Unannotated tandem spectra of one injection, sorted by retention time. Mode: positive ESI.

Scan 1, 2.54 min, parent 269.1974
70-100%: 269.1980
30-70%: 112.0869
10-30%: 250.1108	149.0583	251.1669	251.1271	235.0932	252.1254	187.0769
0-10%: 177.1313	170.0628	188.2397	163.1179	99.0828	112.1089	121.0662	187.0987	215.1365	251.0849	113.0644	123.0827	173.1223	223.0807	193.1559	235.0505	133.1215	197.1518	229.2115

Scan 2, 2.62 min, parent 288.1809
70-100%: 270.1692	174.0763
30-70%: 252.1574	288.1774	255.1254	225.1280	99.0432	271.1813	171.0831	159.1222	206.1559	107.0486	107.0831	177.1271	135.1138	85.0658	242.2267	130.0780	216.1406	114.0919	143.1041	175.0842
10-30%: 76.0398	137.0956	188.0870	119.0493	128.0686	129.0726

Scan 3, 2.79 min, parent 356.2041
70-100%: 356.2033
30-70%: 109.0654	163.0722	112.0864	354.1902	337.1663
10-30%: 318.1720	165.0608	318.8673	139.0904	168.1087	188.0870	248.1248	321.1658	337.0519	99.0439	323.1875	123.0427	154.0989	171.1065	137.0932	341.2414	177.1630	121.1034	155.0356	249.0802	233.0738	338.1538

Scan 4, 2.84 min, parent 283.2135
70-100%: 283.2139	112.0861
10-30%: 265.1442	247.1316
0-10%: 207.1051	113.0887	266.1808	181.0491	265.2454	135.0804	95.0844	225.1081	125.0552	267.1656	256.7592	109.0618	167.0742	88.8826	151.0758	177.1286	189.0068	107.9431	253.9449	105.0385	127.0750	121.0290	219.1494	105.0711

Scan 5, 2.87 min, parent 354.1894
70-100%: 354.1876
10-30%: 131.1064	211.1549	181.0524	121.1056	264.1246	279.1536	335.0624	159.0912	277.1552	337.2095	116.0686	209.1160	255.0708	89.0626	125.0974	107.0857	139.1116	161.0529	169.0921	213.1208	187.1069	265.0817	281.1906	301.2091
0-10%: 112.0858	335.1894	182.1208

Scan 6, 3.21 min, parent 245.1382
70-100%: 245.1390
10-30%: 191.1077	227.1299	209.1182	163.1107	119.0844	229.1471	121.1009	181.1263	198.1828	211.1405	215.0433	107.0466	139.1772
0-10%: 139.0717	139.1118	215.9128	101.0215	95.0487	184.1360	95.0894	225.0833	135.1383	175.0264	183.1043	185.1469	191.1450	205.1269

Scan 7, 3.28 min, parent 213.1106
70-100%: 150.0630
30-70%: 106.0361	149.0594
10-30%: 213.1108	105.0332	151.0652
0-10%: 107.0379	195.0981	152.0704	149.0971	167.1061	197.1136	136.8535	195.1246	150.0995	111.0862	148.9435	159.1204	150.0404

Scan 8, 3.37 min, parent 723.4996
70-100%: 362.2521
30-70%: 308.2253	326.2329
10-30%: 363.2563	382.2183	384.2330	344.2436	251.2003	234.1949	327.2237	233.1919	271.0970	244.1610	337.2072	367.2068
0-10%: 340.2068	360.2451	363.1760	407.2069	227.1261	423.1996	361.2372	371.1521	123.1206	119.0818	354.2290	393.2130	586.3577

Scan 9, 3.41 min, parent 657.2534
70-100%: 181.0494
30-70%: 343.1028
10-30%: 384.2345	340.2090	325.0923	182.0538	338.1920	199.0595	298.1981	183.0987	383.2118	309.2103
0-10%: 277.1562	655.3702	339.1945	295.1677	392.8875	99.0432	251.0703	343.1553	342.2114	210.0960	391.1479	168.0777	255.1086	163.8752	184.0764	320.2067

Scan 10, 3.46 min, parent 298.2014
70-100%: 298.1989
30-70%: 119.0856	223.1699	261.1832	283.1691	211.0718	205.1211	150.1054	290.1336	169.0119	235.1023	187.1491	167.0999	279.1359	211.1375	99.0422	127.0705	190.1207	135.0504	183.0854	212.0878	151.0738	197.0457	207.0925	176.1775	181.0549	131.0477	132.1005

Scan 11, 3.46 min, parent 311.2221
70-100%: 149.1328	311.2264
30-70%: 205.1581	151.0396	147.1127	219.1729	125.0561	296.1884	169.0843	109.0660	292.1619	143.1074	275.2054	193.1577	293.2162	127.1112	125.1040	235.1846	121.0986	209.1186	240.1572	275.1500	309.1969	139.0506	135.0781	191.1389	253.1504	101.0614

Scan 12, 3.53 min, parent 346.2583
70-100%: 311.2196	109.0639	275.2022	293.2067	312.2217
30-70%: 346.2581	295.1868	328.2439	163.0723	184.0711	311.1788	145.1040	113.1151	313.1674	313.2288	291.1727	123.0812	131.1268	211.1259	317.1975	242.9789	178.0902	204.1486	316.0833	133.1008	165.0891	249.1559
10-30%: 155.1084

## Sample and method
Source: Homo sapiens
Instrument: maXis
Preparation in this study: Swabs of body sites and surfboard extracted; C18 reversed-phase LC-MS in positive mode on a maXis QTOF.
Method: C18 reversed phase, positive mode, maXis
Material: skin swab: Ear
Dataset: Surferbiome Ireland
Tags: surfer, american gut
